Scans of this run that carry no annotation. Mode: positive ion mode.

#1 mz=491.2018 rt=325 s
107.048,8 | 111.044,10 | 112.048,8
119.049,8 | 123.045,7 | 130.046,10
136.080,7 | 147.043,100 | 148.046,10
149.062,7 | 163.086,14 | 174.064,7
181.096,18 | 182.084,8 | 199.107,21
200.111,7 | 213.090,12 | 293.100,16

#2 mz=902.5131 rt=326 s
147.043,14 | 293.105,11 | 303.162,7
317.069,13 | 318.067,7 | 332.122,6
347.130,6 | 563.235,6 | 582.283,7
658.185,6 | 739.331,7 | 875.274,6
881.904,6 | 891.856,6 | 898.495,12
899.502,10 | 900.495,23 | 902.511,100

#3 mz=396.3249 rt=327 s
86.062,14 | 114.104,14 | 135.108,14
152.062,17 | 153.133,15 | 167.032,16
169.092,13 | 177.054,17 | 184.066,13
194.080,18 | 215.085,17 | 226.090,15
229.122,18 | 252.132,14 | 292.107,14
353.206,16 | 376.188,16 | 396.327,100

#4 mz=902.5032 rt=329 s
110.069,14 | 147.042,38 | 151.086,12
223.167,10 | 305.142,8 | 317.070,19
331.073,9 | 375.166,8 | 443.201,10
498.708,8 | 726.283,10 | 783.329,10
797.300,12 | 867.280,8 | 899.329,9
900.394,9 | 900.527,15 | 902.508,100

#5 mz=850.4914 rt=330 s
147.042,1 | 177.048,1 | 225.112,1
237.084,1 | 271.132,1 | 293.098,1
312.079,1 | 315.093,1 | 317.062,1
359.119,1 | 390.203,1 | 479.126,1
588.759,1 | 830.326,1 | 839.773,1
846.897,1 | 848.370,1 | 850.493,100

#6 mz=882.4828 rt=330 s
99.045,3 | 145.066,3 | 147.045,4
167.030,3 | 195.080,3 | 207.067,3
260.092,3 | 281.110,3 | 293.105,3
310.149,3 | 317.066,3 | 423.185,3
563.221,3 | 640.069,3 | 825.363,3
845.311,3 | 880.281,3 | 882.488,100

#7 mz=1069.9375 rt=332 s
110.069,82 | 147.044,55 | 159.088,29
159.108,30 | 165.057,31 | 175.112,44
195.093,27 | 300.095,26 | 317.065,35
349.160,45 | 377.155,76 | 420.203,29
448.189,32 | 563.228,64 | 564.224,48
829.652,27 | 1018.297,29 | 1069.941,100

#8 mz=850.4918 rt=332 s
99.083,8 | 107.061,9 | 127.038,11
147.044,18 | 163.055,8 | 184.078,7
238.092,9 | 239.109,8 | 265.092,7
308.168,9 | 317.063,9 | 443.213,8
544.196,7 | 569.234,8 | 812.315,10
840.431,7 | 848.436,12 | 850.491,100

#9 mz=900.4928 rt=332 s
86.099,10 | 147.043,17 | 148.042,9
164.069,9 | 177.056,9 | 317.065,10
317.122,9 | 413.329,9 | 451.211,9
479.115,9 | 596.197,9 | 626.235,10
690.272,9 | 783.164,8 | 843.315,8
898.361,11 | 898.476,15 | 900.496,100

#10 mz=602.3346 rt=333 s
97.035,20 | 126.086,12 | 127.038,14
145.051,16 | 147.046,33 | 165.161,39
166.080,13 | 183.173,100 | 184.173,19
187.120,13 | 189.162,13 | 213.094,12
225.185,13 | 243.144,13 | 243.198,41
245.118,14 | 600.248,12 | 600.344,13

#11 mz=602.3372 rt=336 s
95.087,8 | 99.045,7 | 108.119,6
109.099,10 | 111.046,6 | 127.039,14
145.050,9 | 147.046,6 | 165.162,19
166.164,7 | 183.174,100 | 184.179,12
189.164,6 | 207.173,10 | 225.185,10
243.109,8 | 243.196,25 | 375.197,6

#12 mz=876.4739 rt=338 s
147.042,8 | 159.095,5 | 184.145,5
187.083,5 | 289.086,5 | 317.060,6
370.180,5 | 387.223,5 | 518.215,6
589.323,5 | 697.666,5 | 777.333,6
792.972,5 | 859.503,5 | 866.344,5
873.368,6 | 874.896,5 | 876.470,100

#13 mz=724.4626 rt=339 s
87.045,1 | 101.068,1 | 111.050,1
127.036,2 | 147.047,1 | 163.037,1
163.065,1 | 177.052,1 | 196.137,1
264.099,1 | 447.257,1 | 488.167,1
496.202,1 | 575.280,1 | 618.374,1
722.295,1 | 722.350,1 | 724.462,100

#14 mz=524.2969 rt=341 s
85.028,12 | 86.030,4 | 97.028,10
109.031,8 | 129.055,14 | 145.052,6
147.047,6 | 147.069,5 | 156.064,5
163.063,6 | 164.077,4 | 181.096,4
247.132,4 | 363.121,4 | 398.342,100
399.344,34 | 400.352,7 | 522.265,4

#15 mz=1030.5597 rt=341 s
114.107,4 | 128.073,3 | 147.043,5
176.084,3 | 199.170,5 | 227.111,3
267.725,3 | 293.099,3 | 317.065,6
325.137,3 | 334.150,3 | 439.171,3
452.750,3 | 630.288,3 | 706.263,3
872.288,3 | 1028.533,6 | 1030.555,100

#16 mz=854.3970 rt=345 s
147.044,6 | 147.119,6 | 148.038,5
159.116,5 | 161.094,7 | 175.160,6
187.109,5 | 250.080,7 | 287.207,10
294.098,6 | 297.184,13 | 315.196,13
317.060,10 | 476.684,5 | 598.594,5
850.503,6 | 851.507,6 | 852.504,100

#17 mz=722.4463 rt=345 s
83.066,19 | 97.031,17 | 147.050,20
148.049,17 | 182.077,17 | 197.087,17
262.090,20 | 321.119,17 | 356.149,18
384.123,17 | 427.212,18 | 615.287,25
622.037,35 | 698.252,17 | 720.306,21
720.365,22 | 720.429,19 | 722.447,100

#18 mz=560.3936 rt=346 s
130.096,2 | 147.043,3 | 151.042,3
152.141,2 | 169.048,3 | 179.102,3
204.065,3 | 249.118,2 | 253.119,2
276.111,2 | 276.153,2 | 352.116,3
389.202,3 | 398.342,7 | 429.185,2
525.276,3 | 558.377,100 | 560.392,45

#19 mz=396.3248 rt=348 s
91.052,2 | 98.096,3 | 99.099,1
107.094,1 | 111.046,1 | 126.125,1
157.100,1 | 159.117,1 | 164.141,2
166.162,2 | 171.109,1 | 193.092,1
225.106,2 | 274.089,1 | 301.115,1
332.179,1 | 333.129,1 | 396.326,100

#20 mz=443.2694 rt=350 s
85.028,5 | 98.096,2 | 129.053,4
147.063,1 | 398.341,100 | 399.344,34
400.348,6

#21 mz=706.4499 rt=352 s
147.043,1 | 704.434,7 | 706.449,100

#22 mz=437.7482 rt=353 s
83.050,3 | 85.027,8 | 95.049,3
96.083,3 | 98.094,7 | 99.049,3
101.059,4 | 129.053,7 | 130.058,4
135.043,3 | 183.068,5 | 255.085,3
380.330,4 | 398.341,100 | 399.346,34
400.350,12 | 401.363,3 | 437.747,14

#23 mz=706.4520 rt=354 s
209.094,1 | 212.103,1 | 219.129,1
227.130,1 | 306.147,1 | 345.141,1
357.176,1 | 398.359,1 | 504.206,1
551.205,1 | 581.248,1 | 622.048,1
659.961,1 | 675.793,1 | 701.339,1
704.330,1 | 704.435,6 | 706.451,100

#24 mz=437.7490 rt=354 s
85.030,7 | 98.094,14 | 111.046,6
117.055,6 | 121.064,6 | 129.054,13
134.111,6 | 135.039,6 | 144.088,6
207.184,6 | 223.150,7 | 224.167,6
398.339,100 | 399.341,32 | 399.783,6
400.355,25 | 401.363,6 | 437.749,12

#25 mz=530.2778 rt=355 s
120.050,5 | 127.036,6 | 129.017,15
129.055,5 | 145.048,7 | 147.046,10
157.012,8 | 168.064,5 | 175.025,8
187.085,5 | 222.089,5 | 369.859,5
398.343,100 | 398.427,6 | 399.346,36
400.335,6 | 400.364,5 | 460.224,7

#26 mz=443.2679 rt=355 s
97.027,5 | 128.845,4 | 129.058,6
135.050,4 | 144.072,4 | 165.162,4
189.092,5 | 209.092,4 | 216.088,4
237.121,4 | 239.023,4 | 255.152,5
312.087,4 | 396.316,4 | 398.343,100
399.344,24 | 400.356,9 | 401.359,5

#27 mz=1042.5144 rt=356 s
119.050,10 | 120.082,12 | 136.081,12
145.061,10 | 147.041,12 | 213.102,10
232.094,10 | 317.065,15 | 497.146,12
540.304,10 | 707.306,10 | 762.311,11
772.261,12 | 878.354,10 | 1019.424,10
1038.950,12 | 1040.561,10 | 1042.526,100

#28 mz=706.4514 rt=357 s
98.100,1 | 622.026,1 | 704.426,1
706.451,100

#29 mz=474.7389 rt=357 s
83.055,6 | 94.063,6 | 97.027,10
98.983,19 | 111.044,18 | 127.037,8
129.054,6 | 151.016,7 | 152.996,7
164.994,10 | 167.004,8 | 209.021,13
227.033,9 | 243.025,9 | 358.871,6
398.340,100 | 399.344,41 | 400.340,8

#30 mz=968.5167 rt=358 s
97.031,4 | 111.046,4 | 145.051,4
145.111,4 | 147.042,7 | 163.060,3
180.070,3 | 195.135,4 | 257.217,3
308.137,3 | 325.118,3 | 332.089,3
510.220,3 | 934.322,4 | 964.570,4
965.554,3 | 966.548,6 | 968.521,100

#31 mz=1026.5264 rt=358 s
111.052,2 | 115.043,3 | 132.081,3
146.059,3 | 147.045,4 | 238.080,2
262.096,3 | 283.167,3 | 320.121,2
608.794,2 | 706.496,4 | 822.508,3
826.339,3 | 890.735,4 | 1007.471,3
1024.418,3 | 1024.512,3 | 1026.524,100

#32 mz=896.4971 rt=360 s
147.049,4 | 153.101,3 | 167.030,4
178.118,4 | 191.063,4 | 209.193,4
317.066,5 | 374.150,4 | 390.293,4
605.228,3 | 791.288,4 | 858.350,3
892.484,8 | 892.808,4 | 893.505,27
894.499,11 | 894.657,3 | 896.499,100

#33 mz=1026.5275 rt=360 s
110.103,8 | 147.042,10 | 169.144,9
185.094,8 | 187.082,8 | 305.100,8
398.086,7 | 419.182,8 | 648.675,7
693.414,8 | 805.124,8 | 978.719,8
1006.892,9 | 1020.148,9 | 1024.426,7
1024.518,10 | 1024.617,8 | 1026.519,100

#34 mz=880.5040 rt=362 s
276.093,3 | 293.105,3 | 315.146,4
335.136,3 | 347.171,3 | 394.137,3
429.319,3 | 451.174,3 | 451.229,3
479.148,3 | 573.431,3 | 622.530,3
707.216,3 | 725.432,3 | 779.736,3
878.406,3 | 878.470,4 | 880.505,100

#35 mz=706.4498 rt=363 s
98.033,12 | 105.030,12 | 109.037,13
141.064,16 | 147.045,20 | 151.078,11
189.084,13 | 208.101,13 | 302.078,12
318.101,12 | 327.115,13 | 344.678,11
491.730,14 | 622.030,15 | 697.846,12
703.295,12 | 704.435,30 | 706.453,100

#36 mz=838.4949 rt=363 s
136.085,5 | 145.051,6 | 147.042,5
189.133,4 | 238.078,4 | 255.145,4
293.099,6 | 297.171,5 | 315.187,4
330.153,5 | 386.227,4 | 399.655,4
562.532,4 | 592.277,5 | 602.512,4
617.687,4 | 726.359,5 | 838.497,100

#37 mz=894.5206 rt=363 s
85.030,3 | 87.036,2 | 120.082,3
127.043,5 | 147.051,3 | 150.129,3
171.136,3 | 211.165,3 | 215.075,2
227.196,2 | 245.211,3 | 325.116,4
326.113,3 | 535.181,2 | 582.067,2
891.651,3 | 892.503,6 | 894.521,100

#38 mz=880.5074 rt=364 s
84.044,4 | 86.096,4 | 125.066,3
136.079,3 | 284.159,3 | 297.192,3
325.122,3 | 333.115,3 | 371.164,4
394.255,3 | 490.206,3 | 516.173,3
537.184,3 | 645.631,3 | 792.771,3
863.266,3 | 878.475,5 | 880.503,100

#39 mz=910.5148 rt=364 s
84.111,11 | 85.029,11 | 111.044,10
145.050,9 | 147.043,12 | 163.059,12
232.005,10 | 325.119,12 | 412.177,8
475.144,8 | 547.273,9 | 633.047,8
794.788,8 | 837.979,9 | 862.345,9
889.313,9 | 897.411,8 | 910.512,100

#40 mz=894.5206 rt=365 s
107.973,1 | 147.042,1 | 281.128,1
326.112,1 | 390.266,1 | 390.305,1
417.157,1 | 559.490,1 | 732.917,1
756.706,1 | 876.357,1 | 892.500,3
892.779,1 | 894.521,100

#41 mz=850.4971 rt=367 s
147.046,5 | 148.078,4 | 165.088,6
196.137,4 | 201.159,3 | 221.088,3
256.160,4 | 281.103,4 | 293.101,4
464.670,4 | 574.513,4 | 575.528,4
584.670,4 | 739.639,4 | 771.805,4
794.659,4 | 848.491,4 | 850.490,100

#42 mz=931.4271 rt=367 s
147.046,22 | 148.048,15 | 155.076,13
293.101,13 | 293.193,13 | 317.065,100
318.078,20 | 419.716,12 | 439.270,13
440.265,16 | 479.115,17 | 621.315,21
639.316,17 | 639.354,16 | 771.227,12
823.115,17 | 929.398,13 | 931.420,38

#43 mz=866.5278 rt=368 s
120.080,2 | 147.041,3 | 175.106,2
200.105,2 | 212.116,2 | 216.096,3
302.059,2 | 377.322,3 | 381.210,4
501.233,3 | 545.172,2 | 622.302,2
846.722,2 | 864.107,2 | 864.369,2
864.513,8 | 864.963,2 | 866.528,100

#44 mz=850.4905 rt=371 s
145.061,6 | 147.043,7 | 162.056,5
203.101,4 | 232.123,5 | 287.126,6
343.173,7 | 444.491,5 | 537.183,4
549.106,5 | 659.874,4 | 706.269,5
743.212,4 | 779.305,5 | 802.040,4
820.816,4 | 835.114,4 | 850.492,100

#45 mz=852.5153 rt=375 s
87.056,16 | 111.044,18 | 130.082,12
138.076,14 | 151.125,12 | 155.093,13
212.116,13 | 316.231,16 | 528.371,12
553.476,14 | 596.674,12 | 639.295,13
641.242,15 | 669.785,12 | 670.222,13
850.335,20 | 850.489,33 | 852.505,100

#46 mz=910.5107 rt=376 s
86.105,6 | 97.102,8 | 111.042,6
156.061,5 | 186.099,5 | 285.125,5
303.058,5 | 369.698,6 | 395.085,5
423.075,5 | 528.171,5 | 564.118,7
670.238,5 | 783.343,5 | 796.369,5
894.307,5 | 908.547,9 | 910.516,100

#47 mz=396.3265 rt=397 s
111.008,7 | 123.043,5 | 130.057,6
134.068,7 | 136.073,6 | 148.086,7
149.066,5 | 152.991,6 | 194.988,6
211.133,5 | 222.127,7 | 232.863,7
265.115,6 | 280.170,6 | 351.224,7
356.671,7 | 378.187,7 | 396.321,100

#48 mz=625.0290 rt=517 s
289.943,3 | 291.938,2 | 309.951,3
331.951,3 | 349.966,2 | 353.955,2
393.967,3 | 395.965,2 | 413.978,2
415.971,4 | 455.983,3 | 475.993,3
477.986,9 | 540.007,14 | 541.006,6
558.019,7 | 622.029,100 | 623.031,30

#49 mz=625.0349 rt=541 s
208.964,2 | 289.945,3 | 290.933,2
291.942,2 | 331.952,2 | 351.962,2
393.971,3 | 395.968,2 | 413.974,2
415.976,2 | 455.985,4 | 475.998,4
477.991,6 | 540.005,12 | 541.008,3
558.019,6 | 622.030,100 | 623.032,33

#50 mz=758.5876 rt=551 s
136.052,10 | 142.100,9 | 184.075,100
185.075,25 | 214.926,9 | 241.924,9
249.922,10 | 266.052,10 | 281.060,12
282.856,10 | 346.167,10 | 378.392,9
385.238,9 | 418.140,9 | 465.845,8
496.383,8 | 577.719,9 | 622.040,18

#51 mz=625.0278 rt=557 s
289.940,2 | 331.955,4 | 353.956,2
393.967,6 | 413.976,4 | 415.976,2
455.988,4 | 456.988,2 | 457.988,2
475.996,5 | 477.991,7 | 478.988,4
540.010,14 | 541.010,5 | 558.015,4
559.017,3 | 622.030,100 | 623.033,38

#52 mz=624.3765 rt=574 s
289.939,2 | 309.955,2 | 331.955,2
333.948,2 | 351.964,2 | 373.964,2
393.970,6 | 413.974,3 | 414.968,2
415.978,2 | 455.989,5 | 475.994,5
477.988,8 | 540.006,14 | 541.008,2
542.017,2 | 558.016,6 | 622.030,100

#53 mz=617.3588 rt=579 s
127.032,35 | 192.034,30 | 201.074,36
249.005,35 | 261.034,31 | 265.935,35
266.921,37 | 280.259,44 | 295.949,34
312.132,35 | 331.017,34 | 393.960,56
400.246,32 | 415.968,45 | 473.225,33
485.957,39 | 519.034,40 | 540.006,100

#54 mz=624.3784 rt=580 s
287.946,2 | 289.942,3 | 309.953,2
311.945,2 | 331.955,4 | 351.962,2
393.973,4 | 413.976,5 | 415.972,3
455.988,5 | 457.985,2 | 475.994,4
477.989,7 | 478.979,2 | 540.005,19
541.002,3 | 558.012,7 | 622.029,100

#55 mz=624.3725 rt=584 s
289.945,3 | 291.937,2 | 331.955,3
351.960,3 | 373.965,2 | 391.974,2
393.969,5 | 413.976,3 | 415.973,3
455.989,4 | 475.991,5 | 477.989,6
478.985,2 | 540.004,14 | 541.005,4
558.015,7 | 559.016,2 | 622.029,100

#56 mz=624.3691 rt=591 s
125.994,2 | 287.948,2 | 289.943,2
291.932,2 | 309.951,2 | 331.953,3
351.960,2 | 373.965,2 | 393.972,3
413.980,3 | 415.971,4 | 455.986,4
475.995,7 | 477.992,8 | 540.006,17
541.007,3 | 558.013,7 | 622.029,100

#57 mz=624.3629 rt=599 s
269.937,2 | 274.927,2 | 289.941,2
309.953,2 | 311.950,2 | 331.951,4
351.957,3 | 373.967,2 | 393.969,5
413.977,4 | 415.971,2 | 455.986,5
475.989,5 | 477.986,8 | 540.006,18
541.009,3 | 558.015,9 | 622.029,100

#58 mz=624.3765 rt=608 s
245.934,2 | 287.947,2 | 291.938,3
331.950,3 | 349.964,2 | 351.960,3
353.957,2 | 393.972,5 | 413.983,4
415.970,2 | 455.987,4 | 475.992,6
477.991,8 | 478.988,2 | 540.007,18
541.011,2 | 558.018,6 | 622.029,100

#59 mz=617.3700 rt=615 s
120.086,29 | 144.069,29 | 149.142,40
261.042,100 | 267.938,36 | 268.982,34
269.936,40 | 291.234,56 | 296.069,27
331.970,59 | 393.972,60 | 415.972,50
458.059,29 | 476.009,50 | 478.002,82
533.673,30 | 540.006,94 | 558.004,34

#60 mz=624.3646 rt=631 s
247.933,3 | 269.936,2 | 289.944,2
291.939,2 | 331.956,4 | 351.957,3
373.962,2 | 393.969,6 | 395.967,2
413.976,6 | 415.972,4 | 455.987,3
475.995,6 | 477.989,9 | 540.009,18
541.010,3 | 558.016,6 | 622.030,100

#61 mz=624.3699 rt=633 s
269.933,2 | 274.927,1 | 289.943,3
331.954,3 | 333.952,2 | 351.957,2
393.970,4 | 413.974,3 | 415.974,4
455.988,3 | 457.986,2 | 475.992,4
477.988,7 | 478.988,2 | 540.008,14
541.006,3 | 558.013,6 | 622.029,100

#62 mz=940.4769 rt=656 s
162.076,45 | 163.056,21 | 261.035,16
263.243,15 | 294.109,16 | 298.268,19
307.119,14 | 324.128,48 | 325.117,16
486.185,37 | 598.143,28 | 664.616,100
665.638,67 | 666.639,25 | 760.184,19
922.240,26 | 923.245,17 | 923.270,20

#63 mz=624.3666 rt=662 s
287.953,2 | 289.944,3 | 290.922,2
331.957,3 | 351.960,2 | 352.939,2
353.958,2 | 393.971,6 | 413.978,4
415.973,4 | 455.990,5 | 475.995,4
477.988,8 | 478.983,3 | 540.004,18
541.008,5 | 558.016,7 | 622.030,100

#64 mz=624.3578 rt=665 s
126.059,2 | 290.928,2 | 331.953,3
349.965,2 | 351.962,3 | 352.949,2
393.974,5 | 413.981,4 | 415.968,2
455.988,4 | 457.983,2 | 476.000,7
477.990,7 | 540.004,15 | 541.016,3
558.019,6 | 559.018,2 | 622.030,100

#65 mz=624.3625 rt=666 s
125.991,2 | 289.944,2 | 291.942,2
309.951,2 | 331.957,3 | 351.961,3
373.973,2 | 393.972,5 | 413.975,5
415.974,2 | 455.986,5 | 475.994,7
477.989,7 | 540.007,15 | 541.008,4
558.017,8 | 559.020,2 | 622.030,100

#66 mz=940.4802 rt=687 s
95.084,14 | 111.121,13 | 119.081,16
162.076,51 | 163.065,16 | 204.082,17
241.084,14 | 280.270,15 | 288.120,15
324.127,48 | 344.980,15 | 486.185,55
535.198,14 | 598.127,20 | 664.618,100
665.625,40 | 760.196,32 | 922.242,17

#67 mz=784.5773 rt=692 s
86.096,7 | 125.000,13 | 146.980,5
163.162,4 | 184.073,100 | 184.137,5
185.074,13 | 186.072,5 | 187.080,4
223.112,5 | 257.884,5 | 323.135,5
337.280,5 | 598.483,6 | 650.608,5
657.278,4 | 781.424,5 | 781.574,5

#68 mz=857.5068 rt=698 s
95.082,16 | 111.065,16 | 121.101,17
123.115,21 | 144.062,13 | 155.007,10
265.007,15 | 283.020,100 | 284.013,24
575.506,24 | 576.505,20 | 597.481,19
601.289,11 | 601.524,11 | 664.612,19
665.628,11 | 755.284,12 | 857.506,55

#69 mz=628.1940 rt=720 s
167.058,18 | 207.030,23 | 223.063,53
224.062,27 | 225.045,23 | 267.001,23
268.991,14 | 281.052,31 | 285.010,47
299.061,49 | 301.062,16 | 341.022,23
355.068,100 | 356.068,44 | 357.071,30
359.028,29 | 371.099,17 | 445.110,14

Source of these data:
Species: Solanum tuberosum
Instrument: maXis Impact
This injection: flesh color: Purple; method: C18 reversed-phase, positive polarity, maXis Impact; strain: All Blue; material: potato tuber; treatment: Chips
Project: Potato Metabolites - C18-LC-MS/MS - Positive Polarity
